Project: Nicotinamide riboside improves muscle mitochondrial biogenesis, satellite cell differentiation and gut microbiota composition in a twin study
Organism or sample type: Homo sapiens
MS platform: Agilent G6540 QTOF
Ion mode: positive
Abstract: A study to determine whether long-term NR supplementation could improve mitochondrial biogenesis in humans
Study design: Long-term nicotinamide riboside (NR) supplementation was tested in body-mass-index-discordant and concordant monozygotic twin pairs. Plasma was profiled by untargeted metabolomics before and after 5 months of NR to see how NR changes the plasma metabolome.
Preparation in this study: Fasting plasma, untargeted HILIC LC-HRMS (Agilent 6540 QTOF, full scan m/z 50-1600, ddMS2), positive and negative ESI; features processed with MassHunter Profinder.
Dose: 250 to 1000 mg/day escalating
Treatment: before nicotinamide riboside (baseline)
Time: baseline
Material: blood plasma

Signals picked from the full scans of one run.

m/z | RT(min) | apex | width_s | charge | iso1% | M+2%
211.088 | 7.90 | 4.3e2 | 7 | - | - | -
212.142 | 7.90 | 4.2e2 | 4 | - | - | -
325.201 | 7.90 | 3.9e2 | 26 | - | - | -
453.399 | 7.90 | 3.8e2 | 11 | - | - | -
556.442 | 7.91 | 8.0e2 | 13 | - | - | -
244.192 | 7.91 | 8.0e2 | 16 | - | - | -
377.327 | 7.91 | 5.2e2 | 21 | - | - | -
282.281 | 7.91 | 4.2e2 | 5 | - | - | -
538.540 | 7.92 | 4.1e2 | 5 | - | - | -
541.453 | 7.92 | 3.9e2 | 6 | - | - | -
408.367 | 7.93 | 8.4e2 | 18 | - | - | -
143.117 | 7.93 | 6.3e2 | 5 | - | - | -
346.009 | 7.93 | 5.6e2 | 16 | - | - | -
202.997 | 7.93 | 4.9e2 | 9 | - | - | -
395.166 | 7.93 | 3.8e2 | 7 | - | - | -
382.883 | 7.94 | 1.6e3 | 3 | - | - | -
675.679 | 7.94 | 1.2e3 | 3 | 1 | 65 | -
512.418 | 7.94 | 6.7e2 | 10 | - | - | -
146.080 | 7.94 | 6.3e2 | 12 | - | - | -
475.835 | 7.94 | 5.9e2 | 2 | - | - | -
455.846 | 7.94 | 5.1e2 | 3 | - | - | -
124.039 | 7.94 | 4.3e2 | 15 | - | - | -
366.911 | 7.95 | 1.1e3 | 3 | - | - | -
350.932 | 7.95 | 9.9e2 | 3 | - | - | -
160.061 | 7.95 | 9.1e2 | 2 | - | - | -
137.982 | 7.95 | 8.7e2 | 2 | - | - | -
276.196 | 7.95 | 8.0e2 | 23 | - | - | -
470.881 | 7.95 | 7.0e2 | 4 | - | - | -
137.070 | 7.95 | 6.9e2 | 9 | - | - | -
235.093 | 7.95 | 6.7e2 | 4 | - | - | -
382.836 | 7.95 | 6.1e2 | 4 | - | - | -
284.916 | 7.95 | 5.4e2 | 4 | - | - | -
279.157 | 7.95 | 4.3e2 | 4 | - | - | -
404.864 | 7.95 | 4.2e2 | 2 | - | - | -
393.289 | 7.95 | 4.1e2 | 6 | - | - | -
512.413 | 7.96 | 7.0e2 | 10 | - | - | -
507.785 | 7.96 | 5.1e2 | 4 | - | - | -
483.408 | 7.96 | 4.2e2 | 13 | - | - | -
262.889 | 7.97 | 6.7e2 | 6 | - | - | -
316.320 | 7.97 | 6.6e2 | 7 | - | - | -
59.060 | 7.97 | 5.9e2 | 4 | - | - | -
292.943 | 7.97 | 5.1e2 | 4 | - | - | -
371.865 | 7.97 | 4.8e2 | 4 | - | - | -
349.892 | 7.97 | 4.1e2 | 5 | - | - | -
152.118 | 7.98 | 8.6e2 | 5 | - | - | -
308.915 | 7.98 | 7.8e2 | 5 | - | - | -
311.313 | 7.98 | 4.9e2 | 7 | - | - | -
383.399 | 8.00 | 1.5e3 | 68 | - | - | -
234.951 | 8.00 | 6.2e2 | 6 | - | - | -
571.458 | 8.00 | 4.3e2 | 9 | - | - | -
312.324 | 8.01 | 4.8e2 | 10 | - | - | -
392.288 | 8.02 | 1.5e3 | 46 | - | - | -
428.381 | 8.02 | 5.7e2 | 4 | - | - | -
225.132 | 8.02 | 5.4e2 | 27 | - | - | -
199.130 | 8.03 | 7.2e2 | 20 | - | - | -
145.076 | 8.04 | 4.9e2 | 12 | - | - | -
316.321 | 8.04 | 4.7e2 | 13 | - | - | -
90.935 | 8.04 | 4.3e2 | 21 | - | - | -
227.174 | 8.06 | 8.0e2 | 7 | - | - | -
157.133 | 8.07 | 5.3e2 | 4 | - | - | -
195.148 | 8.07 | 5.1e2 | 5 | - | - | -
239.081 | 8.07 | 5.0e2 | 4 | - | - | -
322.286 | 8.07 | 5.0e2 | 27 | - | - | -
193.141 | 8.08 | 7.0e2 | 9 | - | - | -
347.017 | 8.08 | 5.4e2 | 9 | - | - | -
391.339 | 8.08 | 5.1e2 | 6 | - | - | -
483.406 | 8.09 | 6.5e2 | 10 | - | - | -
208.132 | 8.09 | 5.7e2 | 6 | - | - | -
364.340 | 8.09 | 4.8e2 | 3 | - | - | -
171.149 | 8.09 | 3.8e2 | 5 | - | - | -
237.231 | 8.10 | 5.3e2 | 2 | - | - | -
664.461 | 8.10 | 5.0e2 | 9 | - | - | -
218.977 | 8.11 | 1.5e3 | 2 | - | - | -
213.196 | 8.11 | 4.9e2 | 7 | - | - | -
312.362 | 8.11 | 3.7e2 | 4 | - | - | -
195.185 | 8.12 | 5.9e2 | 24 | - | - | -
271.914 | 8.12 | 5.3e2 | 6 | - | - | -
308.290 | 8.12 | 3.8e2 | 12 | - | - | -
212.145 | 8.13 | 4.9e2 | 16 | - | - | -
318.876 | 8.14 | 2.1e3 | 6 | - | - | -
385.902 | 8.14 | 2.1e3 | 4 | - | - | -
578.790 | 8.14 | 1.5e3 | 4 | - | - | -
307.914 | 8.14 | 8.4e2 | 9 | - | - | -
542.819 | 8.14 | 6.1e2 | 2 | - | - | -
474.834 | 8.15 | 1.6e3 | 4 | - | - | -
604.788 | 8.15 | 9.7e2 | 2 | - | - | -
422.834 | 8.15 | 8.6e2 | 4 | - | - | -
516.820 | 8.15 | 7.9e2 | 6 | - | - | -
682.750 | 8.15 | 6.1e2 | 5 | - | - | -
490.818 | 8.15 | 4.6e2 | 5 | - | - | -
646.778 | 8.15 | 4.6e2 | 4 | - | - | -
105.042 | 8.15 | 4.3e2 | 8 | - | - | -
708.744 | 8.15 | 4.1e2 | 4 | - | - | -
64.016 | 8.16 | 1.6e3 | 8 | - | - | -
84.960 | 8.16 | 1.6e3 | 8 | - | - | -
359.903 | 8.16 | 1.4e3 | 7 | - | - | -
413.267 | 8.16 | 5.3e2 | 15 | - | - | -
364.959 | 8.16 | 5.0e2 | 4 | - | - | -
480.795 | 8.16 | 4.9e2 | 4 | - | - | -
620.778 | 8.16 | 4.6e2 | 7 | - | - | -
